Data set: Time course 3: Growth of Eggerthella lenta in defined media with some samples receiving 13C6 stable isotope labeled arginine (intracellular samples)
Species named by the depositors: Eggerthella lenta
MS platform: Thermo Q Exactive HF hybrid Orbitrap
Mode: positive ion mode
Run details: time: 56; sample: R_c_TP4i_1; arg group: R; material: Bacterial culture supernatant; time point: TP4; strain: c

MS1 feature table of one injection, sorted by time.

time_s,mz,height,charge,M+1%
62,158.9490,3.9e5,-,-
62,316.7971,3.6e5,-,-
62,122.9641,3.0e5,-,-
62,87.0042,2.9e5,-,-
62,314.0147,2.8e5,-,-
62,97.0649,2.6e5,-,-
62,258.8863,1.7e5,-,-
62,363.7897,1.3e5,-,-
63,541.4512,3.9e5,-,-
63,272.2589,2.2e5,-,-
63,100.9569,4.2e5,-,-
63,182.9757,4.2e5,-,-
63,188.9790,4.1e5,-,-
63,303.9043,4.1e5,-,-
63,366.7983,3.4e5,-,-
63,390.7977,3.3e5,1,33
63,370.3321,3.2e5,-,-
63,142.9557,3.2e5,-,-
63,88.9321,3.0e5,-,-
63,536.7283,2.9e5,-,-
63,158.9725,2.8e5,-,-
63,118.9676,2.6e5,-,-
63,147.9522,2.6e5,-,-
63,89.9400,2.5e5,-,-
63,154.9671,2.4e5,-,-
63,410.8037,2.4e5,-,-
63,651.6808,2.4e5,-,-
63,502.3743,2.3e5,-,-
63,107.0704,2.1e5,-,-
63,272.9028,2.1e5,-,-
63,116.9518,2.1e5,-,-
63,407.8246,2.1e5,-,-
63,163.9651,2.0e5,-,-
63,336.8034,2.0e5,-,-
63,304.9030,2.0e5,-,-
63,539.7260,1.9e5,-,-
63,235.9136,1.8e5,-,-
63,71.9723,1.7e5,-,-
63,440.3586,1.7e5,-,-
63,233.9151,1.6e5,-,-
63,155.9745,1.6e5,-,-
63,301.2851,1.4e5,-,-
63,309.8956,1.1e5,-,-
63,424.3637,1.1e5,-,-
64,96.9610,4.2e5,-,-
64,135.0806,4.1e5,-,-
64,473.2653,3.9e5,-,-
64,108.0579,3.6e5,-,-
64,115.3164,3.0e5,-,-
64,249.1695,2.9e5,-,-
64,125.9724,2.6e5,-,-
64,107.0856,2.3e5,-,-
64,181.9931,2.1e5,-,-
64,108.0602,2.1e5,-,-
64,540.7248,1.6e5,-,-
64,183.0309,1.3e5,-,-
64,142.4353,8.7e4,-,-
64,214.1156,3.0e5,-,-
64,413.3740,1.8e5,-,-
64,356.0441,1.7e5,-,-
64,127.9678,1.1e5,-,-
65,105.0700,3.3e5,-,-
65,211.1696,2.5e5,-,-
65,224.1860,2.5e5,-,-
65,144.9877,3.7e5,-,-
65,185.9887,3.7e5,-,-
65,183.1019,3.5e5,-,-
65,454.3746,1.7e5,-,-
65,115.0755,1.4e5,-,-
65,288.2174,1.4e5,-,-
65,182.9416,1.4e5,-,-
65,160.9696,1.3e5,-,-
65,144.9514,1.2e5,-,-
65,201.9916,1.2e5,-,-
65,528.4112,1.2e5,-,-
66,211.1333,3.1e5,-,-
66,268.2120,2.9e5,-,-
66,364.2334,2.3e5,-,-
66,380.2284,2.2e5,-,-
66,320.2073,1.6e5,-,-
67,163.9907,4.2e5,-,-
67,99.0138,4.2e5,-,-
67,182.9935,4.1e5,-,-
67,73.0649,4.1e5,-,-
67,370.3682,4.1e5,-,-
67,105.0448,4.0e5,-,-
67,109.1013,3.5e5,-,-
67,342.2126,3.4e5,-,-
67,95.0856,2.9e5,-,-
67,84.0809,2.8e5,-,-
67,270.3159,2.6e5,-,-
67,123.0806,2.5e5,-,-
67,182.1906,2.4e5,-,-
67,102.0914,2.4e5,-,-
67,77.9988,2.4e5,-,-
67,408.7878,2.1e5,-,-
67,304.8921,2.1e5,-,-
67,128.1071,2.1e5,-,-
67,170.1176,2.1e5,-,-
67,100.5100,2.0e5,-,-
